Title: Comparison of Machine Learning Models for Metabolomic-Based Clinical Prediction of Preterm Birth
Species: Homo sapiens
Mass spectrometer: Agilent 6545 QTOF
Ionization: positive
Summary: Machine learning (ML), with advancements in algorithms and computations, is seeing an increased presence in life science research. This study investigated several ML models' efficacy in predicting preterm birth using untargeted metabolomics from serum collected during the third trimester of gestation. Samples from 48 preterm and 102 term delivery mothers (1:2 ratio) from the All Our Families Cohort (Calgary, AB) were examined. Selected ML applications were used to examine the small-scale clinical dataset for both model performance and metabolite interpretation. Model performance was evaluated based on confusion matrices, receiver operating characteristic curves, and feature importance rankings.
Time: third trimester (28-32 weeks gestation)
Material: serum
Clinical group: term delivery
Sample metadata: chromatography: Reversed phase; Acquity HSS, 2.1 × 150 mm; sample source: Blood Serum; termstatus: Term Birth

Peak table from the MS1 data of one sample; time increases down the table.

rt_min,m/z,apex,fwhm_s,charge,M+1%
10.38,347.182,6.6e2,3,-,-
10.38,409.265,6.2e2,9,-,-
10.38,215.106,5.6e2,1,-,-
10.38,416.165,5.3e2,5,-,-
10.38,221.117,5.2e2,4,-,-
10.38,399.174,1.6e3,4,1,22
10.38,393.157,9.1e2,4,-,-
10.38,328.178,6.9e2,3,-,-
10.38,639.386,4.8e2,3,-,-
10.39,333.145,9.6e2,3,-,-
10.39,795.541,6.0e2,8,-,-
10.39,517.355,4.2e2,10,-,-
10.39,249.184,1.2e3,4,-,-
10.39,519.833,8.2e2,13,-,-
10.39,354.263,5.7e2,6,-,-
10.39,409.767,3.9e2,6,-,-
10.40,285.153,1.1e3,4,-,-
10.40,533.363,4.4e2,3,-,-
10.40,312.362,5.0e2,23,-,-
10.40,513.340,4.6e2,3,-,-
10.41,531.352,1.2e3,3,1,31
10.41,365.135,7.8e2,4,-,-
10.41,548.377,6.8e2,4,-,-
10.41,519.331,1.9e3,13,-,-
10.41,489.338,6.0e2,3,-,-
10.42,341.207,6.3e2,6,-,-
10.42,263.198,2.0e3,5,-,-
10.43,781.526,7.8e2,11,1,51
10.43,636.404,5.9e2,15,2,69
10.44,247.227,4.2e2,3,-,-
10.44,445.313,1.2e3,4,-,-
10.44,516.853,7.7e2,13,-,-
10.45,401.286,2.5e3,4,1,21
10.45,402.258,1.4e3,11,2,33
10.47,104.107,6.7e2,7,-,-
10.47,289.641,6.7e2,6,-,-
10.47,281.156,1.1e3,5,-,-
10.48,545.340,1.1e3,6,-,-
10.48,494.840,8.3e2,13,-,-
10.49,459.293,7.4e2,4,-,-
10.49,221.117,4.7e2,3,-,-
10.49,476.321,8.7e2,3,-,-
10.49,249.124,4.9e2,3,-,-
10.50,294.206,5.6e2,4,-,-
10.50,89.008,4.3e2,14,-,-
10.50,504.349,4.7e2,3,-,-
10.50,298.346,4.2e2,27,-,-
10.51,497.318,1.8e3,13,2,52
10.51,322.237,1.4e3,4,-,-
10.51,300.164,5.2e2,3,-,-
10.53,614.391,7.0e2,13,-,-
10.53,547.380,5.8e2,9,-,-
10.53,495.342,4.7e2,11,-,-
10.55,321.239,5.9e2,12,-,-
10.55,614.893,4.5e2,11,-,-
10.57,737.500,1.0e3,10,-,-
10.58,397.198,5.1e2,4,-,-
10.60,289.213,4.2e2,13,-,-
10.60,592.378,8.5e2,14,-,-
10.60,589.900,4.6e2,13,-,-
10.61,498.321,3.9e2,10,-,-
10.62,317.208,7.7e2,5,-,-
10.63,405.259,4.9e2,3,-,-
10.63,361.234,4.8e2,5,-,-
10.64,475.305,1.9e3,12,2,46
10.64,399.198,7.9e2,4,-,-
10.65,236.164,1.3e3,4,-,-
10.65,300.090,5.5e2,3,-,-
10.65,262.144,2.7e3,4,1,17
10.65,296.152,1.2e3,3,2,33
10.65,161.096,9.3e2,3,-,-
10.66,199.094,2.1e3,4,2,30
10.66,399.249,1.2e3,3,-,-
10.66,472.827,7.5e2,12,-,-
10.66,259.064,4.7e2,3,-,-
10.66,299.161,7.1e2,5,-,-
10.67,592.880,5.4e2,16,-,-
10.67,92.503,4.5e2,59,-,-
10.69,694.477,4.0e2,6,-,-
10.71,283.224,6.4e2,9,-,-
10.71,567.887,5.6e2,12,-,-
10.73,693.474,1.0e3,9,-,-
10.73,570.365,1.1e3,11,2,68
10.74,453.292,1.6e3,11,-,-
10.74,327.250,6.4e2,10,-,-
10.74,450.814,5.9e2,11,-,-
10.75,371.276,6.6e2,12,-,-
10.76,397.197,5.4e2,4,-,-
10.78,453.794,9.1e2,10,-,-
10.79,335.125,1.1e3,4,-,-
10.79,367.187,1.1e3,5,-,-
10.80,89.008,4.0e2,19,-,-
10.81,281.172,2.4e3,4,1,17
10.82,548.352,1.3e3,11,2,61
10.82,545.874,6.1e2,13,2,62
10.84,107.966,3.9e2,51,-,-
10.86,643.913,4.1e2,6,-,-
10.88,431.279,1.1e3,13,2,52
10.88,438.287,8.2e2,10,-,-
10.88,649.448,6.8e2,8,-,-
10.90,314.305,1.1e3,3,-,-
10.90,402.263,5.1e2,3,-,-
10.91,269.247,8.3e2,4,-,-
10.91,140.068,4.3e2,16,-,-
10.91,643.412,4.3e2,12,-,-
10.91,250.177,4.2e2,15,-,-
10.92,495.292,1.1e3,3,-,-
10.92,339.157,9.1e2,4,-,-
10.92,523.861,5.3e2,13,-,-
10.92,239.131,4.1e2,3,-,-
10.93,341.153,4.4e2,5,-,-
10.94,149.024,2.8e3,4,-,-
10.94,324.216,1.9e3,4,-,-
10.94,279.159,2.2e3,4,1,26
10.95,579.291,1.2e3,4,1,33
10.96,524.363,4.3e2,11,-,-
10.97,526.339,1.2e3,12,2,62
10.97,411.092,5.0e2,3,-,-
10.98,428.801,3.9e2,12,-,-
11.00,254.247,3.9e2,8,-,-
11.01,354.263,7.8e2,3,-,-
11.02,253.143,5.5e2,4,-,-
11.02,795.541,4.2e2,8,-,-
11.04,504.827,5.6e2,13,-,-
11.04,355.244,4.9e2,3,-,-
11.04,501.848,5.3e2,12,-,-
11.06,504.326,1.0e3,12,-,-
11.06,409.265,7.0e2,10,2,43
11.06,621.399,5.0e2,16,2,75
11.06,101.071,3.9e2,28,-,-
11.08,327.228,2.6e3,4,-,-
11.10,115.964,1.2e3,181,-,-
11.10,340.393,5.8e2,22,-,-
11.10,328.232,4.5e2,4,-,-
11.12,283.224,2.5e3,5,-,-
11.12,327.249,5.5e2,8,-,-
11.13,599.386,6.0e2,15,-,-
11.13,297.240,4.4e2,13,-,-
11.13,284.227,4.3e2,5,-,-
11.17,751.515,4.0e2,9,-,-
11.19,89.507,4.0e2,2,-,-
11.19,482.814,4.6e2,13,-,-
11.20,361.177,2.4e3,6,1,22
11.21,482.313,9.3e2,12,-,-
11.21,577.373,6.1e2,14,-,-
11.23,201.976,4.0e2,31,-,-
11.24,366.207,7.0e2,4,-,-
11.27,349.177,1.5e3,4,-,-
11.28,391.187,1.1e3,5,-,-
11.28,551.354,3.9e2,5,-,-
11.30,507.328,6.8e2,6,-,-
11.31,211.112,9.7e2,4,-,-
11.31,421.214,4.2e2,3,-,-
11.31,439.188,1.7e3,3,1,25
11.31,190.599,6.9e2,4,-,-
11.32,385.168,8.5e2,4,-,-
11.32,509.307,7.5e2,3,-,-
11.32,173.132,4.5e2,2,-,-
11.32,463.302,6.0e2,6,-,-
11.33,419.275,6.2e2,6,-,-
11.34,460.300,7.3e2,12,2,47
11.35,375.249,5.4e2,8,-,-
11.36,555.360,5.6e2,11,2,59
11.40,467.307,6.3e2,11,-,-
11.41,361.177,2.1e3,8,1,20
11.42,81.520,4.2e2,13,-,-
11.44,313.213,5.6e2,7,-,-
11.45,350.304,5.3e2,4,-,-
11.46,327.228,2.7e3,4,1,18
11.46,305.245,5.2e2,5,-,-
11.47,107.966,4.3e2,22,-,-
11.47,100.956,4.1e2,20,-,-
11.47,723.428,2.2e3,2,1,34
11.47,99.969,3.9e2,20,-,-
11.48,561.397,4.4e2,5,-,-
11.49,321.239,1.2e3,3,-,-
11.49,133.930,4.2e2,23,-,-
11.50,303.230,7.7e2,5,-,-
11.51,325.213,1.0e3,5,-,-
11.52,92.503,4.3e2,29,-,-
11.53,517.369,4.1e2,5,-,-
11.53,233.190,1.2e3,3,-,-
11.53,348.288,4.0e2,4,-,-
11.54,533.347,5.2e2,8,-,-
11.55,473.343,5.0e2,6,-,-
11.56,429.318,4.1e2,6,-,-
11.60,341.265,4.0e2,5,-,-
11.60,369.427,1.2e3,23,-,-
11.61,133.930,4.6e2,8,-,-
11.61,512.502,1.7e3,6,1,31
11.63,511.334,4.6e2,11,-,-
11.64,315.229,4.2e2,3,-,-
11.66,425.213,4.8e2,4,-,-
11.76,297.240,2.5e3,4,1,22
11.77,385.292,4.2e2,2,-,-
11.77,341.265,9.4e2,5,-,-
11.78,199.170,5.6e2,3,-,-
11.78,332.279,4.5e2,4,-,-
11.78,111.117,4.2e2,3,-,-
11.79,496.831,3.9e2,7,-,-
11.84,305.245,4.8e2,7,-,-
11.87,496.328,6.9e2,8,-,-
11.92,145.985,3.9e2,59,-,-
11.92,335.150,8.7e2,4,-,-
11.93,134.118,1.1e3,32,-,-
11.94,473.286,4.9e2,4,-,-
11.94,466.533,1.1e3,6,-,-
11.94,566.621,4.9e2,22,-,-
11.96,467.537,4.5e2,4,-,-
11.98,355.281,1.1e3,10,-,-
11.98,311.255,1.5e3,18,-,-
11.98,564.606,9.4e2,17,-,-
12.00,350.304,9.9e2,6,-,-
12.01,541.537,8.3e2,7,-,-
12.03,540.534,2.6e3,6,-,-
12.03,509.380,1.1e3,3,1,34
12.03,531.364,6.2e2,3,-,-
12.03,460.362,1.2e3,4,-,-
12.03,489.354,1.1e3,4,1,33
12.03,140.068,6.8e2,6,-,-
12.03,511.335,4.7e2,3,-,-
12.03,347.195,4.1e2,2,-,-
12.04,459.268,2.2e3,3,-,-
12.04,305.246,8.3e2,6,-,-
12.04,421.110,4.5e2,3,-,-
12.04,432.330,4.0e2,3,-,-
12.04,226.951,1.7e3,3,-,-
12.04,158.964,1.2e3,4,-,-
12.04,90.976,1.1e3,3,-,-
12.04,326.162,5.6e2,4,-,-
12.04,328.232,5.4e2,4,-,-
12.04,491.369,4.4e2,3,-,-
12.04,343.221,4.1e2,2,-,-
12.05,487.339,5.4e2,4,-,-
12.05,461.323,5.3e2,4,-,-
12.05,313.213,5.3e2,3,-,-
12.05,463.338,4.7e2,3,-,-
12.05,533.380,6.8e2,4,-,-
12.05,507.364,4.7e2,4,-,-
12.06,485.111,7.2e2,2,-,-
12.07,475.338,4.5e2,4,-,-
12.10,487.358,4.2e2,6,-,-
12.13,443.333,6.1e2,6,-,-
12.15,378.357,4.1e2,4,-,-
12.15,399.307,4.3e2,8,-,-
12.16,124.087,1.3e3,28,-,-
12.16,162.905,5.5e2,97,-,-
12.18,103.955,2.1e3,59,-,-
12.20,329.246,1.0e3,3,-,-
12.20,385.166,1.9e3,4,1,24
12.20,100.112,9.8e2,152,-,-
12.20,460.269,6.7e2,19,-,-
12.21,441.203,8.7e2,4,-,-
12.21,373.210,8.0e2,4,-,-
12.21,356.351,4.3e2,5,-,-
12.22,105.953,8.9e2,59,-,-
12.24,333.276,4.8e2,8,-,-
12.24,314.268,1.9e3,4,1,20
12.24,352.177,1.9e3,4,1,21
12.26,311.149,9.6e2,5,-,-
12.30,111.020,5.4e2,162,-,-
12.32,123.092,1.5e3,254,-,-
12.32,525.349,5.1e2,12,-,-
12.35,429.153,7.3e2,4,-,-
12.35,489.353,4.8e2,7,-,-
12.35,130.159,4.3e2,59,-,-
12.35,140.068,4.1e2,4,-,-
12.36,305.246,1.4e3,3,-,-
12.36,349.210,7.3e2,4,1,38
12.36,520.580,6.0e2,9,-,-
12.36,365.160,5.9e2,4,-,-
12.36,417.198,4.0e2,3,-,-
12.37,274.273,7.1e2,28,-,-
12.38,508.580,7.6e2,6,-,-
12.39,117.959,4.2e2,25,-,-
12.39,383.200,4.3e2,5,-,-
12.40,381.204,8.7e2,5,-,-
12.40,114.956,6.2e2,6,-,-
12.40,414.326,4.8e2,203,-,-
12.41,116.972,5.9e2,14,-,-
12.41,126.967,5.2e2,14,-,-
12.41,247.166,4.1e2,74,-,-
12.42,140.995,1.0e3,14,-,-
12.42,282.278,5.4e2,7,-,-
12.43,98.961,2.2e3,15,-,-
12.43,145.955,1.0e3,14,-,-
12.43,100.956,8.7e2,14,-,-
12.43,243.884,5.7e2,13,-,-
12.44,143.959,2.6e3,13,-,-
12.44,284.910,4.8e2,6,-,-
12.44,141.983,4.3e2,4,-,-
12.44,254.247,4.2e2,47,-,-
12.44,99.969,1.3e3,13,-,-
12.44,139.987,1.0e3,15,-,-
12.44,75.945,5.8e2,13,-,-
12.45,186.981,1.8e3,14,-,-
12.45,101.965,4.2e2,14,-,-
12.45,682.362,1.5e3,3,1,39
12.45,438.320,5.2e2,3,-,-
12.47,659.286,1.3e3,3,1,46
12.47,405.154,1.0e3,6,-,-
12.47,568.564,7.4e2,8,-,-
12.47,376.317,4.6e2,4,-,-
12.48,303.153,9.3e2,6,-,-
12.48,437.192,7.3e2,6,-,-
12.48,341.159,6.5e2,7,-,-
12.48,463.338,1.5e3,4,1,28
12.48,140.068,1.2e3,4,-,-
12.48,559.395,7.7e2,4,1,49
12.48,90.976,7.4e2,4,-,-
12.48,485.321,6.1e2,3,-,-
12.48,511.335,5.6e2,2,-,-
12.48,353.266,5.0e2,2,-,-
12.48,533.380,4.6e2,4,-,-
12.48,343.221,4.5e2,3,-,-
12.48,507.364,4.3e2,4,-,-
12.48,325.210,3.9e2,4,-,-
12.49,535.396,2.4e3,3,1,31
12.49,489.353,1.0e3,5,1,33
12.49,557.378,9.6e2,3,1,30
12.49,513.353,8.8e2,3,-,-
12.49,561.411,7.2e2,5,1,42
12.49,281.247,5.9e2,4,-,-
12.49,266.173,5.3e2,4,-,-
12.50,487.338,8.5e2,6,-,-
12.50,531.362,5.8e2,3,-,-
12.51,509.380,1.6e3,3,1,25
12.53,381.203,6.0e2,3,-,-
12.53,407.149,4.2e2,6,-,-
12.54,453.346,6.8e2,3,-,-
12.57,524.602,4.7e2,9,-,-
12.57,114.956,4.9e2,21,-,-
12.58,116.972,4.6e2,19,-,-
12.59,75.945,4.9e2,16,-,-
12.60,145.955,1.1e3,20,-,-
12.62,126.967,4.4e2,18,-,-
12.62,101.964,3.9e2,13,-,-
12.62,535.395,5.9e2,3,-,-
12.62,548.611,4.5e2,10,-,-
12.62,130.159,4.3e2,25,-,-
12.63,350.212,1.2e3,4,-,-
12.63,243.884,6.9e2,19,-,-
12.66,284.910,5.7e2,22,-,-
12.72,536.611,4.8e2,12,-,-
12.73,363.181,1.2e3,3,-,-
12.78,203.931,4.6e2,172,-,-
12.88,469.387,1.2e3,4,1,32
12.88,514.445,6.6e2,3,-,-
12.89,521.418,7.2e2,6,-,-
12.89,535.333,4.5e2,3,-,-
12.93,431.383,1.1e3,3,-,-
12.95,584.486,5.5e2,5,1,46
12.96,408.307,2.5e3,5,1,22
12.96,250.177,6.2e2,5,-,-
12.97,537.411,7.6e2,3,-,-
12.97,605.374,4.7e2,7,-,-
12.97,158.964,1.5e3,20,-,-
12.97,583.393,1.4e3,3,1,35
12.97,513.351,8.5e2,3,-,-
12.97,515.369,7.4e2,3,-,-
12.97,437.192,6.1e2,5,-,-
12.97,559.394,5.7e2,3,-,-
12.97,541.385,4.9e2,3,-,-
12.97,424.281,4.4e2,3,-,-
12.98,226.951,2.7e3,6,-,-
12.98,607.391,1.7e3,3,1,31
12.98,586.503,1.4e3,4,1,34
12.98,90.976,1.0e3,4,-,-
12.98,489.354,9.2e2,3,-,-
12.98,140.068,8.1e2,4,-,-
12.98,266.173,6.9e2,4,-,-
12.98,675.378,4.5e2,2,-,-
12.99,294.938,5.7e2,36,-,-
12.99,395.219,2.2e3,7,1,25
13.01,397.215,8.8e2,7,-,-
13.04,140.995,5.3e2,7,-,-
13.05,90.507,5.7e2,5,-,-
13.06,429.404,3.9e2,4,-,-
13.06,99.969,7.2e2,5,-,-
13.07,143.959,1.3e3,5,-,-
13.07,186.981,1.1e3,5,-,-
13.08,98.961,9.8e2,5,-,-
13.08,139.987,5.3e2,4,-,-
13.08,100.956,3.9e2,4,-,-
13.09,514.445,6.0e2,9,-,-
13.11,406.328,1.4e3,8,1,28
13.11,339.182,8.2e2,6,-,-
13.11,216.923,7.0e2,60,-,-
13.11,489.353,4.3e2,3,-,-
13.11,381.212,5.1e2,7,-,-
13.12,140.068,9.3e2,4,-,-
13.12,535.395,8.8e2,3,1,44
13.12,617.473,6.1e2,4,-,-
13.12,589.442,4.9e2,4,-,-
13.13,382.204,8.6e2,6,-,-
13.13,607.390,8.5e2,3,-,-
13.13,513.350,7.9e2,3,-,-
13.13,615.457,6.6e2,4,-,-
13.13,266.172,4.5e2,4,-,-
13.13,243.941,7.0e2,38,-,-
